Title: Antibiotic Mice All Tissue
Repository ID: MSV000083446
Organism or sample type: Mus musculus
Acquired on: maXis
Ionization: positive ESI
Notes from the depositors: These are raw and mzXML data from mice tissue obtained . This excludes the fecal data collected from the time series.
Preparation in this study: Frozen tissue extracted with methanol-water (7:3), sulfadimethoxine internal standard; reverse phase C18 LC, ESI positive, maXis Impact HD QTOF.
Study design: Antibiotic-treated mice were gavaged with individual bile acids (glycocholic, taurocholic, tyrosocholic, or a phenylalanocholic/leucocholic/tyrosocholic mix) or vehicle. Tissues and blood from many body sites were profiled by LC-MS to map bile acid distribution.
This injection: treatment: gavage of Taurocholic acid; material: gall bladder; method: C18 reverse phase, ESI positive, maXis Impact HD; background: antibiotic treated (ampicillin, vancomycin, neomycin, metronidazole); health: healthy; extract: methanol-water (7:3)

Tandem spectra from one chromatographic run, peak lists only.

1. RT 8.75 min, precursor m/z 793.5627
184.0721=100.0 649.5223=22.7 650.5148=16.0 782.5735=12.9 651.5207=10.8 652.5370=10.5 185.0741=8.3 86.0968=7.8 783.5562=4.8 265.2478=4.6 793.5579=4.6 354.2758=4.5 232.1586=4.0 135.0841=3.8 527.3047=3.8 133.0838=3.7 248.1748=3.7 161.1345=3.6

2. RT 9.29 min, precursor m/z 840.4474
184.0720=100.0 186.0785=13.0 599.4990=12.9 313.2682=11.2 600.4988=9.5 185.0810=6.3 123.0786=4.7 245.2350=4.6 420.1484=4.3 131.0846=4.1 183.1551=4.0 422.2734=3.8 652.5218=3.8

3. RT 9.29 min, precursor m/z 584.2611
299.1373=100.0 286.1319=19.3 300.1416=12.0 271.1126=8.8 287.1395=6.1 301.1502=5.7 227.1125=5.2 214.1090=4.8 297.1257=4.7 268.1277=4.6 269.1106=4.4 298.9076=4.3 558.0099=4.3 288.1309=4.1 299.0448=3.8

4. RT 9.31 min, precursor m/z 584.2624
299.1377=100.0 286.1302=27.5 300.1448=22.3 287.1363=9.4 211.0894=6.9 557.9972=5.1 271.1175=4.9 225.1020=4.0 227.1217=3.9 297.1176=3.7 272.1474=3.6 269.1042=3.4 253.0957=3.3

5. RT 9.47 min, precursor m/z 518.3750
361.1898=100.0 417.2581=32.2 305.1323=31.5 362.1943=24.4 306.1357=14.3 249.0654=12.9 418.2602=11.5 473.3218=7.6 250.0562=3.8

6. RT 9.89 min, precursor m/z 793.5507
184.0736=100.0 164.0061=39.9 651.5410=27.1 649.5296=22.8 185.0792=17.0 652.5125=15.8 170.0546=12.9 653.5461=12.9 120.9662=12.0 341.3098=11.7 791.5610=11.4 264.2656=8.1 790.5258=7.7 385.2763=7.6 791.5221=7.1 159.1171=6.4 654.5416=6.4 203.1855=6.0

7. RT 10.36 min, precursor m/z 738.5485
738.5499=100.0 184.0709=25.1 599.5089=9.2 186.0790=4.7 313.2646=4.2 313.2381=3.1 213.1289=3.1 600.4827=3.1 87.1100=3.0 267.1898=3.0 105.0687=2.9 239.1994=2.9 204.1835=2.8 287.1027=2.7 331.2791=2.6

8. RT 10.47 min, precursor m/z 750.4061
709.3773=100.0 710.3745=54.1 711.3662=33.9 387.2833=15.0 706.4982=10.7 385.2792=10.6 712.3859=10.6 389.2738=10.3 364.2693=10.1 280.2621=6.5 237.0923=6.0 693.4623=6.0 311.2401=6.0 748.5111=6.0 585.5086=5.2 163.9975=5.0 705.4866=5.0 235.1597=4.8

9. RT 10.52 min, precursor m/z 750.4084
709.3807=100.0 711.3771=51.9 710.3798=48.6 164.0070=6.7 712.3786=6.0 705.4753=5.8 387.2928=3.6 225.2520=3.2

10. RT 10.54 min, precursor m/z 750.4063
709.3779=100.0 711.3779=68.4 710.3839=48.4 712.3820=20.5 710.2834=3.9 709.2476=3.6 709.2068=3.6 711.2812=3.5 164.0160=3.2

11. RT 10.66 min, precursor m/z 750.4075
709.3780=100.0 711.3790=46.7 710.3806=44.7 712.3790=14.7

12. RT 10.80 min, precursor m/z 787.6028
184.0721=100.0 164.0113=18.4 185.0756=10.9 124.9966=9.6 618.5094=6.4 649.5261=5.9 747.4835=5.3 617.5101=5.1 787.6083=4.8 87.1013=4.4 784.5695=3.9 120.9706=3.5 602.5430=3.3 627.5213=3.0

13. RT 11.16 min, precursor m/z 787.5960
184.0716=100.0 747.4944=12.1 649.5217=11.5 164.0086=10.0 647.4984=6.4 185.0753=5.8 627.5439=5.4 524.3610=3.8 120.9651=3.7 643.5085=3.5 784.5949=3.5 240.2284=3.3 628.5420=3.3 265.1357=3.2 748.4848=3.2

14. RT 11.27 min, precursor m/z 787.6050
184.0736=100.0 164.0060=25.5 185.0775=11.7 650.5093=4.7 146.9690=4.6 120.9590=4.4 411.3026=4.1 454.1368=4.0 724.5251=3.7 113.0597=3.6 628.5300=3.3 732.3535=3.3 125.0808=3.3 651.4930=3.1

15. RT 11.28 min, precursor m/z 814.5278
184.0720=100.0 185.0724=11.3 812.5338=11.0 164.0063=8.8 673.5155=8.2 812.4804=7.9 771.4817=5.3 627.5310=5.2 628.5436=4.7 267.2773=4.3 109.1028=3.9 120.9641=3.5 186.0728=3.5 811.6011=3.4 814.5222=3.3

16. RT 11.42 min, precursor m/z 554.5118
264.2696=100.0 252.2680=25.8 265.2697=22.9 282.2867=10.6 283.2895=9.7 253.2761=7.6 211.1985=6.3 82.0655=6.1 292.2616=5.3 121.1055=5.1 66.9630=5.0 272.2525=4.9 95.0853=4.6 254.2399=4.6 93.0691=4.5 207.2094=4.3

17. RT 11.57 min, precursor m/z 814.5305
184.0739=100.0 185.0739=11.9 812.5118=7.9 771.4992=7.6 528.2354=7.5 143.0870=5.8 257.2139=5.7 753.5208=5.6 674.5328=5.4 697.4723=5.0 98.9830=4.7

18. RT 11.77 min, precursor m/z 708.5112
551.3265=100.0 607.3914=90.2 495.2648=62.2 663.4519=55.3 552.3315=37.8 608.3914=33.4 664.4578=29.9 496.2707=16.0 665.4633=9.0 553.3376=8.1 439.2039=6.8 609.3947=5.9 607.3008=4.3

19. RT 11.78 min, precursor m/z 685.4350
685.4383=100.0 496.2686=1.8 608.3968=1.6 497.2703=1.6 285.8366=1.1

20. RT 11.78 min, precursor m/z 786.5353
124.0843=100.0 184.0734=52.1 607.3992=24.6 551.3186=17.9 185.0792=11.4 664.4503=10.1 125.0896=9.7 663.4661=8.7 495.2682=8.1 123.0746=7.5 552.3515=7.0 608.3919=5.8 496.2807=4.9 124.0438=4.4 552.2877=4.4 649.5081=4.4 120.9641=4.3 122.0943=4.2

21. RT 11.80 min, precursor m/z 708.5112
551.3276=100.0 607.3899=97.0 495.2654=73.5 663.4528=61.5 608.3929=41.6 552.3294=38.6 664.4558=28.7 496.2693=22.9 439.2002=10.8 609.3947=8.9 665.4601=8.3 553.3349=5.4 497.2683=4.2 440.2023=3.0

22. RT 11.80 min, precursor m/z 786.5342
124.0874=100.0 184.0738=53.5 551.3295=18.6 607.3942=16.9 663.4690=11.5 664.4585=9.9 123.0909=7.9 495.2748=6.1 608.4016=5.6 185.0720=4.7 122.1020=4.0 552.3491=3.3

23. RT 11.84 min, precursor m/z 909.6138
247.1693=100.0 124.0879=31.2 248.1613=10.5 206.1362=9.6 685.4374=9.5 282.9644=7.2 221.1368=5.3 422.3180=5.3 813.5281=5.1 743.3649=4.9

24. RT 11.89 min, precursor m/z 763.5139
184.0732=100.0 101.0694=20.2 185.0777=10.4 186.0697=8.1 399.1877=6.1 124.9978=6.0 269.9230=5.7 338.7517=5.2 561.5147=5.0

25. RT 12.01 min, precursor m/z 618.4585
560.5055=100.0 561.4943=35.0 80.9472=29.7 560.4449=14.6 455.9846=5.2 415.9351=4.7 616.5053=4.6

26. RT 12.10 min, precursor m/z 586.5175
264.2665=100.0 265.2716=36.5 282.2805=25.5 586.5228=25.2 283.2859=10.6 252.2707=7.3 520.5074=5.6 176.0674=4.3 253.2749=4.1 502.5049=3.4 195.1121=3.3 256.2739=3.3

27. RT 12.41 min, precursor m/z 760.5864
184.0702=100.0 641.4997=11.0 185.0788=10.8 642.5045=8.5 101.0767=7.4 643.4999=5.9 96.9219=5.2

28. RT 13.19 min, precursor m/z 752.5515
184.0708=100.0 146.9817=39.4 389.3021=28.0 390.3067=25.6 571.4766=18.1 569.4451=11.1 694.4354=9.3 695.4334=8.8 164.0035=8.3 611.4952=8.1 161.1260=7.9 177.1584=7.7 150.0384=7.6 365.2654=7.4 549.4800=6.9 95.0838=6.8 279.2659=6.7 572.4754=6.6

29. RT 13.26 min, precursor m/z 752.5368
184.0731=100.0 389.3038=21.3 146.9805=18.3 571.4686=18.1 569.4479=15.4 695.4648=9.9 390.3101=9.6 549.4729=9.4 571.4335=9.2 361.2600=8.6 570.4636=8.3 611.5348=7.8 331.2841=7.5 135.1223=6.1 147.9850=5.5 99.0744=5.3 364.2620=5.0 189.1643=4.9

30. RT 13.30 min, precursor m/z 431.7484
184.0711=100.0 189.0059=34.1 86.0964=20.6 419.2516=20.4 124.9981=19.4 183.0303=18.2 191.0005=18.1 185.0170=17.2 199.0221=17.0 163.0126=16.9 181.0213=16.7 229.0422=16.6 215.0134=16.1 217.0270=14.3 197.0119=14.1 194.9951=13.3 205.0512=12.7 157.0125=12.2

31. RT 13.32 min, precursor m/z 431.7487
184.0725=100.0 163.0142=45.5 190.9998=27.7 189.0060=24.2 213.0204=19.3 174.9893=19.0 215.0173=18.6 181.0269=14.7 125.0020=14.1 185.0101=13.7 419.2609=13.2 86.0937=12.9 217.0493=12.6 225.0406=11.3 223.0250=11.3 209.0102=9.9 211.0192=9.9 191.0348=9.4
